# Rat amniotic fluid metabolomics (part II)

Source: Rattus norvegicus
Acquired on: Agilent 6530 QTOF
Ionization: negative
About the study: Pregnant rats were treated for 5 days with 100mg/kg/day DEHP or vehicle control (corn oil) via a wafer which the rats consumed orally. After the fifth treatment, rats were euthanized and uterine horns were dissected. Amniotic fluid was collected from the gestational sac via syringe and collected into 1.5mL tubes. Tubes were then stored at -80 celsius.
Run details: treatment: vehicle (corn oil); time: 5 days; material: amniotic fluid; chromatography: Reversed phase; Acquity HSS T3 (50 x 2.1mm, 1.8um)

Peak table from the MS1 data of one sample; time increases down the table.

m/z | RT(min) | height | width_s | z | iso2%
918.548 | 24.11 | 9.8e2 | 4 | 1 | -
102.934 | 24.12 | 3.2e3 | 5 | - | -
339.327 | 24.12 | 2.6e3 | 4 | 1 | -
800.545 | 24.12 | 2.2e3 | 13 | 1 | -
233.860 | 24.12 | 1.2e3 | 19 | - | -
217.865 | 24.12 | 1.0e3 | 13 | - | -
788.541 | 24.13 | 9.2e2 | 7 | 1 | -
619.290 | 24.14 | 1.1e3 | 31 | - | -
546.170 | 24.15 | 1.1e3 | 5 | - | -
169.834 | 24.15 | 1.0e3 | 17 | - | -
827.564 | 24.15 | 1.0e3 | 5 | 1 | -
232.918 | 24.16 | 1.3e3 | 20 | - | -
841.562 | 24.16 | 1.3e3 | 5 | 1 | -
544.177 | 24.16 | 1.2e3 | 3 | - | -
102.953 | 24.17 | 2.4e3 | 5 | - | -
554.200 | 24.17 | 1.6e3 | 4 | - | -
763.553 | 24.17 | 1.2e3 | 3 | 1 | 35
284.931 | 24.17 | 8.8e2 | 11 | - | -
482.878 | 24.18 | 1.1e3 | 12 | - | -
132.939 | 24.18 | 3.8e3 | 14 | - | -
365.342 | 24.19 | 2.4e3 | 4 | - | -
215.870 | 24.20 | 1.3e3 | 32 | - | -
209.834 | 24.21 | 1.5e3 | 17 | - | -
174.869 | 24.21 | 1.5e3 | 66 | - | -
165.897 | 24.21 | 1.4e3 | 16 | - | -
269.838 | 24.21 | 1.1e3 | 5 | - | -
177.846 | 24.21 | 9.0e2 | 13 | - | -
906.502 | 24.22 | 2.1e3 | 6 | 1 | -
912.519 | 24.22 | 2.1e3 | 7 | 1 | -
974.489 | 24.22 | 1.8e3 | 7 | 1 | -
834.509 | 24.22 | 1.7e3 | 7 | 1 | -
846.587 | 24.22 | 1.3e3 | 3 | - | -
179.841 | 24.22 | 1.0e3 | 18 | - | -
838.571 | 24.22 | 9.7e2 | 4 | 1 | -
902.494 | 24.22 | 9.0e2 | 6 | - | -
768.518 | 24.23 | 2.1e3 | 5 | 1 | -
836.565 | 24.23 | 1.7e3 | 3 | - | -
127.871 | 24.23 | 1.0e3 | 20 | - | -
187.873 | 24.23 | 8.9e2 | 7 | - | -
817.569 | 24.24 | 3.2e3 | 5 | 1 | 18
739.552 | 24.24 | 3.2e3 | 4 | 1 | 43
885.551 | 24.24 | 2.0e3 | 8 | 1 | -
284.266 | 24.24 | 1.2e3 | 12 | - | -
947.525 | 24.24 | 1.1e3 | 5 | - | -
807.543 | 24.24 | 9.9e2 | 5 | 1 | -
762.513 | 24.25 | 4.1e3 | 3 | 1 | 18
171.139 | 24.25 | 2.4e3 | 37 | - | -
879.538 | 24.25 | 1.5e3 | 4 | 1 | 25
184.898 | 24.25 | 1.5e3 | 48 | - | -
219.956 | 24.25 | 9.0e2 | 7 | - | -
102.937 | 24.26 | 3.5e3 | 5 | - | -
918.549 | 24.27 | 2.2e3 | 5 | 1 | 23
980.516 | 24.27 | 1.4e3 | 6 | 1 | 24
352.918 | 24.28 | 1.8e3 | 46 | - | -
840.534 | 24.28 | 1.6e3 | 4 | 1 | 62
195.813 | 24.28 | 1.3e3 | 12 | - | -
546.168 | 24.28 | 1.1e3 | 4 | - | -
393.150 | 24.28 | 9.0e2 | 6 | - | -
134.893 | 24.29 | 3.6e3 | 5 | - | -
761.582 | 24.29 | 2.9e3 | 4 | - | -
554.201 | 24.29 | 1.3e3 | 4 | - | -
381.260 | 24.29 | 1.3e3 | 37 | - | -
207.924 | 24.31 | 3.1e3 | 37 | - | -
175.958 | 24.31 | 9.0e2 | 37 | - | -
203.886 | 24.32 | 2.8e3 | 31 | - | -
227.201 | 24.33 | 2.9e3 | 35 | - | -
806.498 | 24.33 | 1.7e3 | 4 | 1 | -
209.921 | 24.33 | 1.3e3 | 16 | - | -
962.535 | 24.33 | 3.6e3 | 5 | 1 | 23
456.219 | 24.33 | 1.7e3 | 10 | 1 | -
912.508 | 24.33 | 1.7e3 | 5 | 1 | 27
946.490 | 24.33 | 1.1e3 | 5 | 1 | -
956.518 | 24.34 | 4.7e3 | 5 | 1 | 21
231.931 | 24.34 | 2.8e3 | 19 | - | -
884.519 | 24.34 | 2.7e3 | 5 | - | -
885.538 | 24.34 | 2.1e3 | 6 | 1 | -
746.514 | 24.34 | 1.2e3 | 4 | - | -
150.931 | 24.34 | 8.8e2 | 13 | - | -
428.188 | 24.35 | 3.1e3 | 14 | 1 | -
379.268 | 24.35 | 2.3e3 | 37 | - | -
284.267 | 24.35 | 1.3e3 | 17 | - | -
269.247 | 24.35 | 1.1e3 | 18 | - | -
431.194 | 24.35 | 1.0e3 | 18 | - | -
952.506 | 24.36 | 1.2e3 | 6 | - | -
376.925 | 24.36 | 1.2e3 | 17 | - | -
766.541 | 24.36 | 1.2e3 | 5 | - | -
489.213 | 24.36 | 1.1e3 | 14 | - | -
714.508 | 24.37 | 1.8e3 | 5 | 1 | -
671.406 | 24.37 | 1.0e3 | 2 | 1 | 52
323.221 | 24.37 | 9.8e2 | 9 | - | -
218.954 | 24.38 | 3.0e3 | 21 | - | -
194.924 | 24.38 | 2.5e3 | 21 | - | -
256.236 | 24.38 | 2.0e3 | 35 | - | -
159.979 | 24.38 | 1.3e3 | 9 | - | -
858.541 | 24.38 | 1.3e3 | 6 | 1 | -
775.597 | 24.38 | 9.1e2 | 5 | - | -
788.526 | 24.38 | 2.4e3 | 5 | 1 | 20
840.581 | 24.38 | 1.0e3 | 6 | 1 | -
661.372 | 24.38 | 1.0e3 | 4 | - | -
888.508 | 24.38 | 9.1e2 | 4 | 1 | -
